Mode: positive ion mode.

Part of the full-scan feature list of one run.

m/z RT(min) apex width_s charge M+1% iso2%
282.281 7.91 2.5e3 6 - - -
91.505 7.91 1.1e4 28 - - -
825.480 7.91 2.8e3 20 - - -
140.997 7.92 1.2e4 113 - - -
100.957 7.92 4.8e3 99 - - -
627.531 7.92 4.2e3 4 - - -
384.308 7.92 3.7e3 10 - - -
516.388 7.93 4.9e3 9 1 41 -
565.365 7.93 1.5e4 3 1 28 8
190.106 7.94 2.6e3 13 - - -
328.319 7.94 4.3e3 3 - - -
184.986 7.95 1.5e4 29 1 7 38
217.107 7.96 7.3e3 2 - - -
229.142 7.96 6.1e3 13 - - -
145.954 7.96 3.3e3 26 - - -
217.104 7.97 7.5e3 5 - - -
868.545 7.97 4.8e3 20 1 26 -
604.439 7.97 3.2e3 17 1 50 -
361.234 7.98 1.4e4 63 - - -
428.336 7.98 8.9e3 20 - - -
472.362 7.98 8.1e3 20 - - -
236.073 7.98 4.1e3 13 - - -
516.344 7.98 1.6e4 4 1 25 -
538.335 7.98 8.2e3 3 1 22 -
489.361 7.99 7.7e3 79 - - -
218.151 8.00 2.9e3 31 - - -
460.273 8.00 4.1e3 16 - - -
735.582 8.00 2.8e3 41 - - -
393.216 8.01 8.2e3 2 - - -
312.330 8.01 7.6e3 2 - - -
310.312 8.01 4.8e3 3 - - -
118.064 8.01 8.9e3 19 - - -
772.609 8.01 5.8e3 41 1 44 -
813.683 8.01 5.3e3 51 - - -
627.532 8.01 4.2e3 10 - - -
718.572 8.01 3.8e3 41 1 42 -
371.225 8.01 2.9e3 2 - - -
377.241 8.02 1.6e4 3 1 22 -
389.197 8.02 1.5e4 3 1 22 38
812.612 8.02 1.0e4 44 - - -
542.357 8.02 8.6e3 4 1 33 -
774.606 8.02 8.3e3 44 - - -
770.606 8.02 6.0e3 22 - - -
760.867 8.02 3.2e3 17 - - -
518.354 8.02 2.7e3 5 - - -
744.588 8.02 1.3e4 41 1 42 -
734.567 8.02 1.0e4 45 - - -
496.376 8.02 6.3e3 5 - - -
383.277 8.03 4.3e3 44 - - -
733.557 8.03 3.4e3 33 - - -
591.382 8.03 2.6e3 3 - - -
321.314 8.03 2.6e3 6 - - -
775.610 8.03 3.3e3 42 1 32 -
284.910 8.03 2.6e3 5 - - -
360.323 8.03 2.5e3 7 - - -
422.302 8.04 6.5e3 6 1 25 14
229.142 8.04 6.2e3 6 - - -
111.020 8.04 4.9e3 30 - - -
836.658 8.04 2.7e3 9 - - -
733.437 8.04 3.0e3 2 1 39 -
515.356 8.04 2.6e3 37 - - -
538.422 8.05 9.6e3 3 1 29 -
560.408 8.05 7.8e3 6 1 34 -
217.104 8.05 7.3e3 6 - - -
466.534 8.07 4.7e3 3 1 31 -
184.073 8.07 7.9e3 63 - - -
199.188 8.07 7.7e3 113 - - -
789.620 8.07 7.5e3 51 - - -
866.529 8.07 3.0e3 37 - - -
894.559 8.07 2.6e3 32 - - -
867.542 8.08 1.3e4 29 1 41 -
675.542 8.08 1.1e4 10 1 41 -
564.438 8.08 8.1e3 5 1 33 -
882.492 8.08 3.2e3 43 - - -
104.106 8.09 3.8e3 8 - - -
740.549 8.09 3.0e3 2 - - -
538.343 8.09 8.3e3 22 - - -
586.419 8.09 7.2e3 3 1 33 -
770.596 8.09 5.5e3 5 1 43 -
865.526 8.09 4.4e3 33 - - -
459.282 8.09 4.0e3 12 - - -
728.562 8.09 3.5e3 12 - - -
893.557 8.10 6.0e3 36 - - -
713.445 8.10 4.2e3 35 - - -
546.396 8.12 2.5e3 10 1 37 -
582.546 8.13 4.2e3 3 1 34 -
229.139 8.13 5.3e3 3 - - -
608.561 8.13 3.3e3 3 1 41 -
625.391 8.14 1.6e4 16 1 30 -
741.530 8.14 5.6e3 28 - - -
742.529 8.14 5.5e3 32 1 30 -
217.107 8.14 5.1e3 3 - - -
713.443 8.14 4.3e3 8 - - -
341.177 8.14 2.8e3 4 - - -
750.535 8.14 2.6e3 37 - - -
724.518 8.14 5.8e3 26 - - -
728.521 8.14 5.0e3 3 1 37 -
721.471 8.14 2.6e3 7 - - -
796.583 8.15 1.7e4 3 1 29 -
798.539 8.15 1.5e4 17 1 30 -
794.596 8.15 1.4e4 4 1 33 -
876.569 8.15 1.1e4 6 1 42 23
265.253 8.15 1.1e4 4 1 18 -
339.182 8.15 8.9e3 4 - - -
778.538 8.15 8.8e3 3 1 35 -
848.540 8.15 8.6e3 6 1 37 -
835.663 8.15 8.5e3 16 - - -
723.495 8.15 8.1e3 7 - - -
824.554 8.15 7.9e3 20 1 33 -
582.369 8.15 7.3e3 17 1 21 -
301.076 8.15 7.3e3 11 1 22 -
792.585 8.15 7.3e3 3 - - -
740.554 8.15 7.2e3 3 - - -
666.482 8.15 6.1e3 6 1 29 -
752.530 8.15 6.1e3 37 - - -
339.288 8.15 5.4e3 11 - - -
836.600 8.15 4.5e3 2 - - -
793.553 8.15 4.3e3 5 - - -
670.422 8.15 3.3e3 18 - - -
327.224 8.15 3.2e3 3 - - -
725.830 8.15 3.1e3 2 - - -
822.529 8.15 3.0e3 9 1 42 -
830.564 8.15 3.0e3 4 - - -
808.873 8.15 2.9e3 2 - - -
818.601 8.15 2.8e3 9 - - -
461.300 8.15 2.8e3 5 - - -
825.553 8.15 2.6e3 5 - - -
380.208 8.15 1.2e4 4 1 24 38
236.070 8.15 4.7e3 19 - - -
378.212 8.15 2.6e3 5 1 29 -
220.023 8.17 4.2e3 34 - - -
158.154 8.17 3.0e3 59 - - -
681.579 8.19 4.7e3 4 1 56 -
383.203 8.20 8.4e3 24 - - -
762.591 8.20 1.5e4 19 - - -
590.452 8.20 3.3e3 3 1 37 -
564.441 8.20 2.9e3 6 - - -
651.564 8.21 5.1e3 4 1 40 -
354.284 8.22 6.8e3 70 - - -
719.626 8.23 1.1e4 3 1 46 14
199.038 8.23 3.5e3 3 - - -
496.376 8.23 5.4e3 3 1 20 -
421.236 8.23 2.7e3 30 - - -
399.253 8.23 2.7e3 26 - - -
720.627 8.24 5.0e3 4 1 31 -
512.503 8.24 4.8e3 4 1 34 -
460.272 8.24 3.4e3 20 - - -
494.563 8.26 1.3e4 3 1 32 -
516.388 8.27 4.6e3 28 1 38 -
770.595 8.28 3.0e3 3 - - -
230.141 8.28 2.8e3 30 - - -
384.308 8.28 3.4e3 24 - - -
813.684 8.28 2.9e3 11 - - -
194.153 8.29 1.5e4 151 - - -
428.335 8.29 8.9e3 25 - - -
445.336 8.30 4.0e3 78 - - -
336.325 8.30 3.9e3 4 - - -
247.167 8.30 5.0e3 32 - - -
752.520 8.30 2.5e3 11 - - -
568.428 8.31 1.0e4 3 1 37 -
118.122 8.32 7.8e3 14 - - -
640.587 8.32 3.0e3 3 - - -
568.566 8.32 3.0e3 4 1 35 -
610.576 8.33 1.4e4 3 1 40 8
177.113 8.33 2.8e3 43 - - -
636.593 8.33 1.2e4 4 1 42 9
662.608 8.35 2.7e3 2 - - -
230.141 8.36 3.2e3 11 - - -
229.142 8.37 7.6e3 3 - - -
341.303 8.37 4.6e3 4 - - -
218.148 8.37 2.5e3 4 - - -
166.106 8.37 6.3e3 11 - - -
312.089 8.38 3.8e3 5 1 22 28
633.150 8.39 8.0e3 2 1 52 43
229.139 8.39 8.1e3 7 - - -
371.098 8.39 3.1e3 3 - - -
355.068 8.39 3.0e3 3 - - -
357.137 8.42 6.8e3 77 - - -
299.138 8.43 3.6e3 3 - - -
820.613 8.43 3.4e3 4 1 41 -
776.583 8.45 5.4e3 3 - - -
721.645 8.45 2.6e3 3 - - -
737.515 8.47 5.4e3 4 1 31 10
522.597 8.47 1.5e4 4 1 36 7
693.490 8.48 8.0e3 5 1 35 -
567.378 8.48 5.4e3 3 1 29 10
593.394 8.50 4.1e3 3 1 34 -
649.462 8.50 1.5e4 4 1 34 9
441.355 8.50 4.2e3 4 1 42 -
209.204 8.51 1.6e4 2 - - -
332.336 8.51 1.2e4 3 - - -
312.330 8.51 6.6e3 2 - - -
167.994 8.51 5.2e3 2 - - -
366.374 8.51 4.6e3 2 - - -
133.064 8.51 3.6e3 7 - - -
147.089 8.51 3.2e3 10 - - -
663.453 8.51 1.4e4 12 - - -
685.433 8.51 6.6e3 11 - - -
709.509 8.52 7.4e3 12 1 27 -
628.513 8.52 5.0e3 4 - - -
